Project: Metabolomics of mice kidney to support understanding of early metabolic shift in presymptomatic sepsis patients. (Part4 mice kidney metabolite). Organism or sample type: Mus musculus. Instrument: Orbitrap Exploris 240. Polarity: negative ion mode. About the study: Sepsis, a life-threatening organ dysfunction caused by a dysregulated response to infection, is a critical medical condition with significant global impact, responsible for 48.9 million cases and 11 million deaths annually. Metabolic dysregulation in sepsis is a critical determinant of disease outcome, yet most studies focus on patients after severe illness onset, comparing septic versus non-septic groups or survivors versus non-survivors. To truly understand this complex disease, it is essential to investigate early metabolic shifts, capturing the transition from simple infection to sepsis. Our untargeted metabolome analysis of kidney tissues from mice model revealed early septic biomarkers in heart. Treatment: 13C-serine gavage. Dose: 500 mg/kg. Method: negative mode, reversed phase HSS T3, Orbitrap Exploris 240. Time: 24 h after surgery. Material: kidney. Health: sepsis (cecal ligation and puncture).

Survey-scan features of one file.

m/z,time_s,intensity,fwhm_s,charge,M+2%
201.889,292,5.2e4,20,-,-
219.845,293,2.6e5,36,-,-
221.842,293,1.5e5,36,-,-
170.833,293,1.0e5,26,-,-
258.146,293,6.9e4,3,-,-
304.151,293,5.2e4,5,-,-
376.066,294,1.2e5,3,-,-
315.168,294,5.1e4,3,-,-
265.851,295,6.4e4,24,-,-
357.225,295,9.1e4,3,-,-
387.909,296,2.6e5,3,-,-
389.906,296,2.3e5,3,1,33
265.041,296,2.0e5,3,-,-
343.036,296,1.5e5,3,-,-
374.938,296,1.3e5,3,-,-
290.063,296,1.3e5,2,-,-
355.926,296,1.2e5,3,-,-
359.965,296,9.3e4,3,-,-
429.948,296,9.3e4,3,-,-
384.967,296,8.0e4,2,-,-
439.977,296,7.9e4,3,-,-
411.944,296,6.5e4,2,-,-
349.937,296,6.3e4,3,-,-
251.104,297,2.2e5,4,-,-
211.918,297,1.6e5,24,-,-
302.136,297,7.0e4,3,-,-
396.026,297,4.9e4,3,-,-
229.902,298,4.6e4,13,-,-
383.114,299,1.1e5,3,-,-
213.915,299,5.6e4,15,-,-
336.018,300,3.4e5,3,-,-
325.989,300,3.0e5,3,-,-
237.088,300,2.0e5,3,-,-
327.986,300,1.6e5,2,-,-
338.015,300,1.1e5,3,-,-
138.907,300,7.5e4,26,-,-
300.042,300,7.4e4,2,-,-
237.934,300,6.7e4,14,-,-
227.905,300,6.1e4,22,-,-
290.013,300,4.8e4,3,-,-
136.910,301,2.1e5,26,-,-
326.830,301,1.2e5,10,-,-
248.887,301,7.9e4,11,-,-
349.868,301,7.7e4,38,-,-
182.897,301,7.4e4,26,-,-
153.900,301,6.8e4,6,-,-
247.962,301,4.6e4,26,-,-
207.919,301,4.4e4,26,-,-
286.189,302,3.2e5,3,1,-
245.097,302,7.9e4,3,-,-
358.047,302,9.5e4,3,-,-
385.257,302,6.6e4,3,-,-
401.967,303,2.1e5,4,1,-
335.061,303,1.2e5,3,-,-
348.018,303,9.4e4,3,-,-
357.225,303,8.9e4,3,-,-
339.838,303,7.6e4,48,-,-
143.952,303,6.2e4,5,-,-
427.915,303,5.3e4,3,-,-
511.921,303,4.9e4,3,-,-
320.173,304,3.2e5,3,1,-
413.003,304,3.0e5,3,1,17
431.063,304,1.0e5,3,-,-
113.989,304,1.0e5,3,-,-
145.051,304,9.8e4,3,-,-
589.073,304,9.4e4,3,-,-
135.032,304,7.9e4,3,-,-
366.998,304,7.1e4,3,-,-
588.067,304,6.6e4,3,-,-
205.035,304,6.2e4,3,-,-
512.928,304,6.2e4,3,-,-
326.057,304,5.4e4,3,-,-
157.931,304,5.3e4,4,-,-
87.009,304,4.7e4,160,-,-
459.997,304,3.2e5,3,1,-
721.150,304,3.2e5,3,-,-
484.936,304,2.5e5,3,-,-
449.967,304,1.8e5,3,-,-
485.944,304,1.7e5,3,-,-
487.941,304,1.4e5,3,-,-
415.231,304,1.3e5,5,1,-
486.932,304,1.1e5,3,-,-
343.995,304,9.5e4,109,-,-
504.994,304,9.0e4,3,-,-
428.059,304,8.6e4,3,-,-
559.921,304,7.3e4,3,-,-
501.000,304,6.8e4,3,-,-
522.911,304,6.2e4,3,-,-
520.913,304,5.7e4,3,-,-
185.947,304,4.9e4,6,-,-
315.168,304,4.8e4,3,-,-
345.177,304,4.7e4,6,-,-
476.040,304,4.6e4,3,-,-
494.965,305,6.4e4,3,-,-
403.964,305,6.0e4,5,-,-
386.139,306,1.1e5,3,-,-
272.162,306,8.4e4,3,-,-
267.099,306,1.2e5,3,-,-
357.251,306,7.6e4,3,-,-
282.084,307,1.5e5,3,-,-
372.189,307,1.4e5,3,-,-
227.905,307,6.2e4,7,-,-
153.913,307,6.0e4,25,-,-
133.907,307,5.9e4,12,-,-
237.934,307,5.5e4,8,-,-
432.124,308,1.9e5,3,-,-
330.167,308,1.2e5,3,-,-
288.157,308,9.9e4,4,-,-
354.107,308,8.7e4,3,-,-
329.183,308,7.2e4,3,-,-
318.131,308,5.7e4,2,-,-
311.974,308,5.5e4,3,-,-
332.031,308,5.0e4,3,-,-
322.002,308,4.9e4,3,-,-
346.046,308,3.4e5,3,-,-
325.989,308,3.0e5,3,-,-
327.986,308,1.9e5,3,-,-
338.015,308,9.7e4,3,-,-
300.042,308,7.0e4,3,-,-
301.050,308,6.4e4,3,-,-
428.215,308,6.2e4,3,-,-
290.013,308,4.8e4,3,-,-
278.115,309,1.8e5,3,-,-
237.088,309,7.2e4,3,-,-
210.885,309,4.9e4,14,-,-
468.942,310,1.1e5,2,-,-
294.110,310,9.8e4,3,-,-
511.793,310,7.6e4,26,-,-
470.938,310,7.3e4,2,-,-
316.151,310,7.1e4,3,-,-
478.970,310,6.9e4,3,-,-
444.001,310,6.4e4,2,-,-
494.790,310,5.9e4,26,-,-
239.903,310,1.7e5,26,-,-
236.930,310,6.4e4,28,-,-
377.940,311,2.2e5,2,-,-
411.920,311,1.1e5,2,-,-
413.917,311,1.1e5,2,-,-
345.214,311,5.1e4,3,-,-
251.104,312,2.8e5,3,-,-
485.284,312,1.7e5,3,-,-
458.262,312,1.7e5,3,-,-
164.836,312,1.7e5,26,-,-
571.321,312,1.4e5,3,-,-
189.858,312,1.0e5,26,-,-
373.173,312,7.2e4,3,-,-
357.225,312,6.8e4,3,-,-
229.874,313,2.4e5,26,-,-
360.071,313,2.3e5,3,-,-
231.871,313,9.0e4,26,-,-
149.887,313,7.0e4,26,-,-
308.125,314,1.0e5,3,-,-
743.348,314,6.0e4,3,-,-
329.219,314,5.2e4,3,-,-
332.031,315,2.1e5,3,-,-
322.003,315,1.8e5,3,-,-
311.974,315,1.7e5,3,-,-
313.971,315,9.7e4,3,-,-
324.000,315,5.8e4,3,-,-
287.034,315,5.5e4,3,-,-
266.090,315,2.5e5,3,-,-
371.071,315,1.1e5,3,-,-
558.290,315,8.6e4,3,-,-
308.864,315,5.0e4,26,-,-
845.376,315,4.8e4,3,-,-
374.157,315,4.4e4,2,-,-
281.114,316,9.2e4,2,-,-
338.859,316,7.3e4,26,-,-
275.880,316,5.3e4,25,-,-
307.856,317,1.2e5,26,-,-
197.902,317,1.9e5,25,-,-
209.834,317,1.1e5,17,-,-
257.819,317,8.8e4,25,-,-
187.873,317,8.1e4,24,-,-
199.899,317,7.2e4,25,-,-
213.873,317,6.8e4,10,-,-
123.878,317,5.8e4,8,-,-
230.843,317,4.6e4,11,-,-
165.844,317,4.3e4,7,-,-
344.183,318,2.1e5,2,-,-
375.968,318,1.1e5,2,-,-
385.997,318,8.5e4,2,-,-
396.026,318,7.2e4,3,-,-
172.830,318,6.9e4,26,-,-
233.097,319,2.5e5,3,-,-
136.910,319,2.3e5,26,-,-
357.961,319,2.1e5,3,-,-
128.878,319,1.7e5,26,-,-
321.985,319,1.4e5,3,-,-
359.958,319,1.4e5,3,-,-
332.014,319,7.9e4,3,-,-
153.900,319,7.8e4,26,-,-
240.855,319,6.8e4,25,-,-
385.257,319,5.6e4,3,-,-
163.929,319,4.8e4,26,-,-
350.033,319,2.6e5,3,-,-
360.062,319,2.4e5,3,-,-
340.005,319,2.1e5,3,1,62
359.230,319,9.4e4,3,-,-
352.030,319,9.0e4,3,-,-
138.907,319,8.0e4,28,-,-
315.065,319,6.1e4,3,-,-
487.279,319,5.4e4,3,-,-
248.887,320,9.2e4,26,-,-
346.162,320,9.1e4,3,-,-
478.267,320,7.5e4,3,-,-
427.991,320,5.2e4,3,-,-
344.076,321,2.2e5,3,-,-
397.061,321,1.2e5,3,-,-
295.094,321,1.1e5,3,-,-
407.933,321,7.0e4,3,-,-
233.012,321,6.8e4,3,-,-
360.072,321,5.3e4,2,-,-
387.188,321,4.7e4,6,-,-
277.083,321,4.5e4,2,-,-
309.109,321,2.0e5,3,-,-
290.118,321,8.2e4,3,-,-
131.035,321,4.8e4,3,-,-
292.130,322,2.6e5,3,-,-
330.167,322,6.9e4,3,-,-
316.151,322,5.1e4,3,-,-
475.243,322,4.5e4,3,-,-
533.172,323,2.8e5,3,-,-
455.155,323,1.9e5,3,-,-
172.868,323,1.7e5,26,-,-
187.861,323,1.5e5,26,-,-
400.983,323,1.3e5,3,-,-
302.066,323,1.2e5,3,-,-
482.174,323,1.0e5,3,-,-
392.951,323,1.0e5,3,-,-
419.178,323,8.0e4,3,-,-
387.225,323,6.6e4,3,-,-
457.152,323,6.5e4,3,-,-
312.095,323,3.2e5,3,1,-
380.082,323,2.9e5,3,1,-
126.881,323,2.9e5,27,-,-
459.930,323,2.1e5,3,1,61
469.959,323,1.8e5,3,1,27
390.954,323,1.6e5,3,-,-
479.988,323,1.1e5,3,-,-
411.012,323,9.7e4,3,-,-
434.990,323,9.0e4,3,-,-
495.907,323,7.9e4,3,-,-
266.090,323,7.7e4,3,-,-
424.961,323,7.6e4,3,-,-
497.904,323,7.3e4,3,-,-
580.921,323,6.9e4,3,-,-
320.886,323,6.8e4,26,-,-
451.034,323,4.9e4,3,-,-
170.871,324,2.2e5,26,-,-
183.848,324,1.8e5,26,-,-
292.167,324,1.5e5,3,-,-
157.872,324,1.3e5,27,-,-
185.845,324,1.2e5,25,-,-
326.830,324,1.2e5,25,-,-
238.858,324,1.2e5,25,-,-
373.220,324,9.5e4,3,-,-
395.157,324,5.8e4,3,-,-
397.061,325,8.8e4,3,-,-
182.897,325,8.4e4,26,-,-
197.890,325,7.3e4,26,-,-
219.845,326,2.4e5,25,-,-
144.067,326,9.9e4,4,-,-
168.836,326,7.6e4,26,-,-
265.851,326,6.3e4,25,-,-
221.947,326,3.5e5,26,1,-
129.936,326,2.9e5,3,-,-
211.918,326,2.2e5,25,-,-
233.096,326,1.8e5,4,-,-
177.957,326,1.8e5,26,-,-
357.961,326,1.7e5,2,-,-
221.842,326,1.6e5,25,-,-
389.984,326,1.5e5,3,-,-
173.926,326,1.4e5,3,-,-
163.847,326,1.4e5,6,-,-
161.850,326,1.4e5,6,-,-
167.928,326,1.3e5,17,-,-
144.923,326,1.3e5,5,-,-
197.808,326,1.2e5,6,-,-
219.863,326,1.2e5,6,-,-
359.958,326,1.2e5,2,-,-
123.902,326,1.1e5,26,-,-
238.875,326,1.1e5,24,-,-
195.811,326,1.0e5,24,-,-
119.908,326,9.9e4,3,-,-
400.013,326,9.5e4,3,-,-
255.822,326,9.4e4,25,-,-
321.985,326,9.3e4,3,-,-
129.867,326,8.8e4,25,-,-
85.947,326,8.3e4,6,-,-
201.889,326,8.2e4,6,-,-
391.981,326,8.1e4,3,-,-
248.904,326,8.0e4,25,-,-
293.885,326,7.4e4,6,-,-
213.915,326,7.4e4,20,-,-
133.907,326,7.4e4,13,-,-
303.913,326,6.5e4,6,-,-
410.042,326,6.3e4,3,-,-
91.912,326,6.1e4,6,-,-
101.934,326,5.8e4,3,-,-
252.916,326,5.8e4,6,-,-
224.895,326,5.7e4,5,-,-
234.924,326,5.5e4,10,-,-
199.805,326,5.3e4,6,-,-
169.925,326,5.3e4,6,-,-
283.856,326,5.2e4,6,-,-
189.870,326,5.1e4,25,-,-
115.921,326,4.9e4,5,-,-
242.888,326,4.8e4,5,-,-
332.013,326,4.7e4,3,-,-
233.861,326,4.5e4,18,-,-
389.187,327,8.2e4,3,-,-
384.988,327,4.7e4,3,-,-
279.099,328,3.3e5,3,-,-
180.900,328,2.5e5,26,-,-
257.914,328,7.9e4,26,-,-
193.877,328,7.8e4,26,-,-
258.916,328,7.4e4,25,-,-
336.157,328,6.9e4,3,-,-
92.920,328,5.6e4,27,-,-
328.828,328,5.6e4,25,-,-
207.919,328,5.3e4,25,-,-
482.790,328,4.9e4,22,-,-
148.879,328,8.1e4,6,-,-
228.846,328,6.2e4,6,-,-
549.305,328,5.8e4,3,-,-
203.906,328,4.8e4,27,-,-
180.973,329,1.5e5,27,-,-
170.833,329,1.3e5,26,-,-
338.184,329,5.6e4,3,-,-
416.847,329,4.5e4,27,-,-
307.016,330,2.8e5,5,-,-
112.040,330,8.1e4,3,-,-
332.964,330,7.2e4,3,-,-
431.037,330,6.4e4,5,-,-
334.960,330,6.2e4,4,-,-
272.125,330,3.3e5,3,-,-
685.285,330,2.4e5,3,-,-
326.060,330,1.9e5,3,-,-
512.156,330,1.7e5,3,-,-
286.177,330,1.7e5,3,-,-
321.001,330,1.5e5,4,-,-
386.039,330,1.4e5,4,-,-
296.987,330,1.4e5,5,-,-
363.050,330,1.3e5,4,1,-
263.026,330,1.2e5,4,-,-
390.149,330,9.3e4,3,-,-
331.030,330,8.9e4,4,-,-
324.133,330,8.2e4,2,-,-
457.146,330,8.0e4,3,-,-
315.049,330,7.8e4,2,-,-
335.043,330,7.6e4,3,-,-
325.014,330,7.0e4,3,-,-
204.981,330,6.6e4,3,-,-
322.998,330,5.9e4,3,-,-
203.087,330,4.4e4,5,-,-
473.988,330,4.4e4,3,-,-
217.119,331,3.3e5,3,-,-
616.290,331,2.8e5,3,-,-
607.269,331,2.5e5,3,-,-
447.176,331,2.5e5,3,-,-
442.173,331,2.3e5,3,1,-
232.931,331,2.3e5,7,1,-
513.163,331,2.2e5,3,-,-
154.089,331,2.1e5,3,-,-
188.941,331,2.0e5,5,1,-
437.144,331,1.7e5,3,-,-
488.178,331,1.7e5,3,-,-
255.044,331,1.7e5,3,-,-
603.106,331,1.3e5,3,-,-
352.100,331,1.2e5,3,-,-
240.109,331,1.2e5,3,-,-
436.135,331,1.1e5,3,-,-
360.177,331,1.1e5,3,-,-
157.931,331,1.0e5,6,-,-
229.937,331,9.7e4,7,-,-
302.080,331,9.6e4,3,-,-
591.106,331,9.4e4,3,-,-
480.145,331,8.0e4,3,-,-
305.989,331,7.8e4,3,-,-
143.952,331,7.3e4,7,-,-
262.018,331,7.3e4,3,-,-
337.128,331,6.8e4,3,-,-
175.942,331,6.5e4,7,-,-
288.157,331,6.2e4,2,-,-
191.020,331,6.1e4,7,-,-
199.007,331,5.9e4,5,-,-
306.028,331,5.8e4,3,-,-
330.167,331,5.6e4,3,-,-
300.066,331,5.5e4,3,-,-
274.062,331,5.4e4,3,-,-
186.934,331,5.3e4,7,-,-
429.977,331,5.2e4,3,-,-
301.988,331,4.8e4,3,-,-
189.940,331,4.8e4,7,-,-
508.010,331,4.7e4,3,-,-
213.124,331,4.7e4,7,-,-
433.133,331,4.7e4,3,-,-
180.034,331,4.5e4,6,-,-
141.936,331,4.4e4,3,-,-
